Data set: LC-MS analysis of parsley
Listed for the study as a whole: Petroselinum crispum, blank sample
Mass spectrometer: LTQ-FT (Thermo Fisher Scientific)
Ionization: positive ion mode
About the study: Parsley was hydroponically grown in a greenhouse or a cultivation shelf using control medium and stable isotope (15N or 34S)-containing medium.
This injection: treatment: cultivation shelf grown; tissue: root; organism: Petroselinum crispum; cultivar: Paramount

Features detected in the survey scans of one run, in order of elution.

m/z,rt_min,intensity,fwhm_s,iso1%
556.2374,36.51,3.6e4,40,-
525.1913,36.58,4.6e4,20,-
733.2791,36.58,4.6e4,25,-
680.2424,36.58,3.8e4,24,-
684.2692,36.58,3.4e4,25,-
534.1818,36.58,3.1e4,26,-
727.2065,36.67,1.8e5,19,34
663.2095,36.67,3.2e4,25,-
411.1125,36.75,4.9e4,29,-
807.1703,36.75,1.7e4,29,-
610.5679,36.75,1.1e4,78,-
753.2429,36.82,1.4e5,24,39
591.1913,36.82,9.1e4,24,-
450.1959,36.82,4.1e4,29,-
433.1697,36.82,2.9e4,29,-
624.2539,36.82,1.4e4,21,-
452.2116,36.82,1.3e4,67,-
478.2262,36.82,1.2e4,21,-
467.1761,36.82,1.1e4,29,-
380.1909,36.88,3.7e4,24,-
622.2330,36.88,2.3e4,24,-
628.2464,36.88,1.2e4,20,-
355.1017,36.94,6.4e4,34,21
234.1120,36.94,3.1e4,19,-
444.1862,36.94,3.0e4,20,-
303.1702,36.94,2.0e4,19,-
381.1758,36.94,1.8e4,24,-
417.2122,36.94,1.7e4,24,-
247.0960,36.94,1.6e4,16,-
561.1948,36.94,1.6e4,59,-
283.1535,36.94,1.4e4,50,-
542.1802,36.99,4.1e4,24,-
504.1656,36.99,1.9e4,28,-
480.2435,37.06,1.5e5,44,23
469.1913,37.06,2.6e4,20,-
486.2213,37.06,2.2e4,20,-
588.2235,37.06,1.2e4,24,-
492.2058,37.15,5.7e4,28,-
459.1284,37.15,5.4e4,25,-
538.2126,37.15,4.0e4,28,-
505.1921,37.15,1.9e4,21,-
508.2735,37.15,1.8e4,17,-
659.8188,37.22,8.8e4,12,73
751.2278,37.22,8.5e4,27,39
589.1764,37.22,3.8e4,21,-
391.1859,37.22,2.2e4,21,-
500.2963,37.22,2.1e4,12,-
475.1453,37.22,1.8e4,20,-
448.2178,37.30,6.8e4,18,-
441.1151,37.30,4.0e4,18,-
464.2104,37.30,3.7e4,18,-
456.0709,37.30,2.9e4,18,-
425.1421,37.30,2.4e4,18,-
403.1592,37.30,2.1e4,17,-
750.2028,37.30,1.9e4,126,-
259.0817,37.30,1.1e4,14,-
445.1629,37.35,5.7e4,21,20
295.1017,37.35,3.6e4,27,-
615.2478,37.35,3.1e4,36,-
532.2027,37.35,3.0e4,18,-
538.2856,37.35,2.9e4,27,-
938.3440,37.35,1.9e4,17,-
962.2421,37.35,1.8e4,101,-
497.2225,37.35,1.3e4,31,-
536.1971,37.40,1.1e5,31,27
519.1699,37.40,9.9e4,25,22
758.2694,37.40,4.5e4,27,-
958.3906,37.40,3.8e4,12,-
393.1512,37.40,1.9e4,27,-
632.2741,37.40,1.4e4,17,-
614.3336,37.45,2.8e4,25,-
356.1159,37.50,1.5e5,21,-
423.1785,37.50,6.5e4,24,-
425.0920,37.50,6.5e4,28,-
534.1816,37.50,6.0e4,28,-
517.1548,37.50,3.7e4,28,-
398.1077,37.50,2.5e4,36,-
465.2339,37.50,2.3e4,24,-
468.2357,37.50,1.7e4,21,-
293.1163,37.50,1.5e4,16,-
1120.6183,37.50,1.2e4,38,-
697.1601,37.58,1.7e5,21,31
894.3208,37.58,5.1e4,21,-
528.1915,37.58,4.3e4,28,-
338.1053,37.58,4.1e4,31,-
578.2088,37.58,3.0e4,31,-
563.8333,37.58,1.3e4,31,-
521.1310,37.58,1.3e4,25,-
673.2187,37.58,1.3e4,51,-
333.1900,37.58,1.2e4,15,-
478.1914,37.66,1.4e5,28,22
553.2752,37.66,1.1e5,25,24
341.1378,37.66,6.4e4,58,20
482.2592,37.66,6.2e4,28,-
339.0920,37.66,5.3e4,44,-
584.2688,37.66,2.7e4,38,-
314.1053,37.66,2.5e4,19,-
441.2330,37.66,2.4e4,31,-
461.1644,37.66,2.2e4,28,-
481.1706,37.66,2.1e4,31,-
1125.8773,37.66,1.1e4,56,-
639.1421,37.66,1.1e4,32,-
503.1918,37.75,2.5e4,44,-
616.2577,37.75,2.1e4,34,-
550.1774,37.75,2.0e4,31,-
321.0818,37.75,1.9e4,34,-
847.0750,37.75,1.3e4,26,-
610.5672,37.75,1.3e4,97,-
679.2462,37.82,3.3e4,18,38
696.2691,37.82,1.6e4,18,-
406.2064,37.82,1.6e4,32,-
783.2325,37.87,1.1e5,25,33
818.2707,37.87,5.2e4,25,-
359.1484,37.87,3.5e4,54,-
487.1647,37.87,3.4e4,18,-
735.2096,37.87,3.0e4,13,-
719.2359,37.87,2.7e4,18,-
586.2459,37.87,2.0e4,13,-
619.2685,37.87,1.9e4,18,-
325.1134,37.87,1.5e4,17,-
592.1222,37.87,1.2e4,25,-
544.2028,37.92,1.7e4,13,-
524.2398,37.92,1.7e4,25,-
704.2528,37.92,1.2e4,33,-
560.3208,37.92,1.2e4,89,-
589.1773,37.92,1.1e4,16,-
518.8377,37.92,1.1e4,183,-
566.2072,37.96,1.2e5,25,26
405.1181,37.96,4.4e4,25,-
631.2271,37.96,3.4e4,21,-
561.1906,37.96,3.1e4,44,-
584.1959,37.96,3.0e4,30,-
445.1631,38.03,5.6e4,18,-
334.1394,38.03,3.1e4,22,-
452.2121,38.03,2.6e4,22,-
433.1707,38.03,2.1e4,18,-
459.1752,38.03,1.2e4,36,-
539.2145,38.03,1.1e4,46,-
380.1909,38.09,8.1e4,23,19
967.4208,38.09,1.6e4,43,-
373.1275,38.17,1.0e5,43,18
915.3485,38.17,9.8e4,20,-
577.1672,38.17,3.0e4,58,-
535.1778,38.17,1.8e4,59,-
562.0737,38.17,1.7e4,177,-
600.2673,38.17,1.7e4,39,-
747.0936,38.17,1.5e4,36,-
408.2205,38.17,1.1e4,23,-
570.2177,38.23,1.6e5,46,-
343.1385,38.23,4.9e4,21,-
505.1924,38.23,4.3e4,25,-
484.2752,38.23,3.4e4,13,-
485.1650,38.23,2.4e4,40,-
964.8277,38.23,1.9e4,149,-
851.4136,38.31,7.5e4,15,-
829.2003,38.31,4.8e4,15,-
441.2330,38.31,2.7e4,23,-
332.1972,38.31,1.2e4,22,-
757.2181,38.38,5.0e4,17,38
363.1645,38.38,3.1e4,36,-
536.1965,38.38,2.6e4,34,-
485.2221,38.38,1.7e4,21,-
595.1653,38.42,3.4e4,21,31
307.0920,38.42,2.4e4,41,-
695.2172,38.42,1.7e4,33,-
508.2015,38.42,1.5e4,17,-
1127.6434,38.42,1.1e4,49,-
458.2614,38.42,1.1e4,32,-
766.2404,38.48,3.1e4,16,-
419.2185,38.48,1.9e4,17,-
541.1272,38.48,1.2e4,21,-
525.1537,38.48,1.2e4,25,-
520.2021,38.53,1.4e5,25,-
801.2217,38.53,2.8e4,13,-
630.2009,38.53,2.6e4,25,-
346.1485,38.53,2.5e4,25,-
701.2651,38.53,2.3e4,25,-
503.1744,38.53,1.8e4,16,-
572.2215,38.53,1.7e4,37,-
653.2578,38.53,1.2e4,22,-
350.2171,38.58,4.1e4,22,-
524.2335,38.58,1.1e4,30,-
462.1422,38.64,1.5e5,16,35
681.2489,38.64,1.5e5,24,36
676.2413,38.64,1.2e5,33,37
333.1903,38.64,9.3e4,18,-
843.0975,38.64,1.6e4,16,-
718.2929,38.64,1.6e4,27,-
747.0845,38.64,1.2e4,21,-
373.1123,38.73,7.7e4,14,-
390.1388,38.73,4.0e4,24,-
404.2268,38.73,3.2e4,16,-
526.2515,38.73,2.6e4,24,-
325.1390,38.73,2.1e4,16,-
505.2191,38.73,1.6e4,21,-
430.2274,38.73,1.5e4,14,-
355.1030,38.73,1.4e4,22,-
561.1975,38.73,1.4e4,31,-
677.0257,38.73,1.3e4,47,-
560.3211,38.73,1.2e4,46,-
